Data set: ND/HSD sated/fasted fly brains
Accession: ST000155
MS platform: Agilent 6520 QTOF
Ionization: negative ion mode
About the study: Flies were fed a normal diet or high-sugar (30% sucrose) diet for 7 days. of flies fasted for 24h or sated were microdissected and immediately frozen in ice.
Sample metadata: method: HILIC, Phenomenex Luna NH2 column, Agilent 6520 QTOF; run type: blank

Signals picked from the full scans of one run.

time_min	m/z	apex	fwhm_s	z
0.21	1040.042	3.7e4	4	1
0.21	997.014	1.7e3	67	-
0.21	171.139	1.4e3	13	-
0.27	258.920	2.8e3	87	-
0.31	210.923	2.7e3	53	-
0.39	210.926	2.7e3	11	-
0.74	288.909	1.8e3	67	-
0.79	691.976	1.4e3	20	-
1.14	210.925	3.0e3	42	-
1.16	233.045	1.6e3	55	-
1.51	270.880	1.4e3	31	-
1.54	233.924	1.5e3	13	-
1.61	285.098	1.8e3	83	-
1.67	338.333	2.2e3	6	-
1.67	372.303	1.7e3	11	-
1.69	242.175	4.4e3	11	1
1.69	585.342	2.8e3	9	1
1.69	397.348	1.8e3	16	-
1.71	336.326	6.1e4	9	-
1.71	366.337	1.3e4	9	1
1.71	402.313	6.8e3	39	-
1.71	396.347	6.1e3	11	1
1.71	239.059	3.8e3	5	-
1.71	223.028	3.6e3	10	-
1.71	356.332	3.3e3	11	1
1.71	165.040	2.5e3	9	-
1.71	368.323	2.1e3	4	-
1.71	205.159	1.3e3	10	-
1.72	426.358	3.4e4	9	1
1.72	59.015	9.4e3	10	-
1.72	428.347	3.7e3	10	-
1.72	308.295	3.1e3	8	1
1.72	350.306	2.9e3	9	-
1.72	313.076	2.7e3	8	-
1.72	352.319	1.8e3	10	-
1.72	334.311	1.5e3	9	-
1.74	239.058	3.6e3	11	1
1.74	404.309	3.5e3	39	1
1.74	997.014	1.5e3	19	-
1.74	253.035	1.3e3	7	-
1.76	412.343	2.0e3	10	1
1.77	156.948	1.3e3	12	-
1.82	286.911	2.3e3	15	-
1.82	233.046	1.7e3	13	-
1.86	247.045	2.6e3	12	-
1.86	403.316	1.7e3	43	-
1.86	138.941	1.6e3	33	-
1.86	249.029	1.6e3	15	-
1.86	210.921	1.6e3	12	-
1.86	156.949	1.6e3	13	-
1.89	141.016	2.2e3	23	-
1.91	165.025	1.4e3	6	-
1.92	121.029	1.4e3	23	-
1.94	232.924	7.2e3	16	-
1.94	233.045	1.6e3	18	-
2.06	210.916	1.5e3	36	-
2.11	428.348	2.5e3	37	-
2.16	350.305	2.5e3	11	1
2.16	313.078	1.4e3	13	-
2.16	122.967	1.3e3	37	-
2.17	366.337	1.6e4	29	1
2.17	223.027	1.8e3	27	1
2.19	350.307	2.6e3	24	1
2.19	364.357	1.9e3	21	-
2.21	356.333	7.4e3	23	-
2.21	368.325	2.0e3	34	-
2.22	334.310	2.6e3	24	1
2.22	352.321	1.8e3	25	1
2.24	336.327	1.3e5	23	1
2.24	308.295	7.3e3	22	1
2.24	253.092	3.9e3	23	-
2.26	357.336	2.0e3	25	-
2.26	269.033	1.9e3	15	-
2.42	404.304	2.2e3	21	1
2.42	205.159	2.0e3	20	-
2.46	123.011	1.8e3	21	-
2.47	154.947	4.4e4	13	-
2.47	173.957	5.7e3	13	-
2.47	156.945	3.3e3	6	-
2.49	999.921	1.2e4	22	1
2.49	136.937	1.1e4	13	-
2.49	957.969	9.8e3	17	-
2.49	982.992	9.7e3	16	-
2.49	232.923	7.5e3	13	-
2.49	186.973	7.2e3	11	-
2.49	150.934	3.8e3	32	-
2.49	370.867	2.9e3	9	-
2.49	1015.985	2.4e3	16	1
2.49	274.879	1.6e3	5	-
2.49	314.874	1.4e3	6	-
2.51	172.957	5.2e4	13	-
2.51	292.890	8.5e3	11	-
2.51	155.946	4.9e3	13	-
2.51	174.956	4.5e3	14	-
2.51	156.947	3.6e3	16	-
2.51	310.901	3.2e3	10	1
2.51	168.963	3.1e3	11	-
2.51	152.931	2.9e3	32	-
2.51	352.859	2.7e3	7	-
2.51	293.890	2.4e3	10	-
2.51	254.905	1.8e3	14	-
2.51	294.889	1.7e3	9	-
2.51	233.922	1.4e3	13	-
2.51	120.038	1.3e3	22	-
2.52	336.897	2.7e3	13	1
2.52	176.044	2.0e3	21	-
2.52	283.264	1.7e3	48	-
2.52	176.929	1.4e3	18	-
2.54	115.076	1.4e3	49	-
2.54	161.028	1.3e3	10	-
2.56	966.000	3.4e4	15	1
2.56	955.972	3.1e4	15	1
2.56	996.011	1.6e4	18	1
2.56	1001.919	1.3e4	19	1
2.56	983.995	2.4e3	12	-
2.56	1033.988	2.4e3	22	1
2.56	958.972	2.1e3	15	1
2.56	727.993	1.7e3	15	-
2.59	258.921	1.9e3	15	-
2.59	236.174	1.5e3	8	-
2.61	235.182	5.4e3	6	-
2.61	171.138	1.9e3	64	-
2.64	233.155	4.6e3	5	1
2.64	362.290	2.2e3	5	-
2.86	728.558	4.1e3	8	1
2.86	726.544	2.4e3	7	-
2.86	740.520	1.4e3	8	1
2.86	744.552	1.4e3	8	1
2.87	742.537	3.2e3	8	1
2.87	716.525	1.4e3	8	1
2.99	292.890	1.4e3	31	-
3.01	247.049	1.5e3	17	-
3.04	176.982	1.8e3	82	-
3.24	233.923	1.3e3	73	-
3.29	270.880	1.7e3	86	-
3.36	208.070	1.7e3	119	-
3.39	247.050	1.4e3	19	-
3.49	210.923	2.6e3	76	-
3.51	248.972	5.7e3	137	-
3.59	176.045	1.9e3	138	-
3.66	192.902	1.3e3	169	-
3.69	247.046	2.1e3	57	-
3.71	292.889	1.4e3	46	1
3.71	233.046	1.4e3	41	-
3.86	285.099	1.9e3	109	-
3.86	270.881	1.4e3	36	-
3.87	421.226	3.0e4	14	1
3.89	669.278	2.3e3	24	1
4.04	249.031	1.3e3	10	-
4.14	293.179	2.3e3	15	1
4.19	210.925	2.2e3	25	-
4.26	339.199	2.2e3	18	-
4.31	653.300	3.4e3	22	1
4.34	171.140	1.3e3	9	-
4.37	265.148	2.6e3	18	-
4.44	325.184	6.4e3	17	1
4.54	270.879	1.5e3	21	-
4.57	311.168	6.0e3	18	1
4.66	247.045	1.6e3	15	-
4.67	1040.039	5.4e4	4	1
4.67	691.976	2.6e3	4	-
4.67	983.996	1.9e3	17	-
4.67	261.058	1.8e3	7	-
4.67	1031.978	1.7e3	4	-
4.67	120.037	1.3e3	23	-
4.74	337.311	1.3e3	15	-
4.76	297.152	2.6e3	22	1
4.79	208.071	1.4e3	6	-
4.97	997.023	1.3e3	6	-
5.01	208.070	1.5e3	15	-
5.07	292.890	1.6e3	67	-
5.14	292.892	1.6e3	24	-
5.14	270.881	1.5e3	84	-
5.16	283.264	1.3e4	23	1
5.22	210.924	2.6e3	68	-
5.27	1040.037	5.4e4	4	1
5.27	691.973	2.6e3	4	-
5.27	120.037	1.7e3	5	-
5.27	794.007	1.4e3	4	-
5.36	251.096	2.3e3	21	-
5.36	270.883	1.4e3	9	-
5.42	288.908	1.7e3	97	-
5.52	255.232	1.2e4	33	1
5.52	292.889	1.5e3	77	1
5.69	210.925	2.3e3	29	-
5.71	210.922	2.3e3	12	-
5.72	171.138	1.3e3	38	-
5.79	241.216	2.3e3	34	-
5.79	208.070	1.3e3	105	-
5.94	247.046	2.2e3	113	-
6.01	156.947	1.6e3	11	-
6.04	248.972	6.7e3	336	-
6.04	210.922	2.2e3	18	-
6.14	1040.041	3.6e4	4	1
6.14	691.977	2.2e3	7	-
6.14	120.038	1.7e3	8	-
6.14	1031.976	1.3e3	7	-
6.26	285.099	1.9e3	128	-
6.34	227.201	2.5e3	48	-
6.42	270.880	1.5e3	51	-
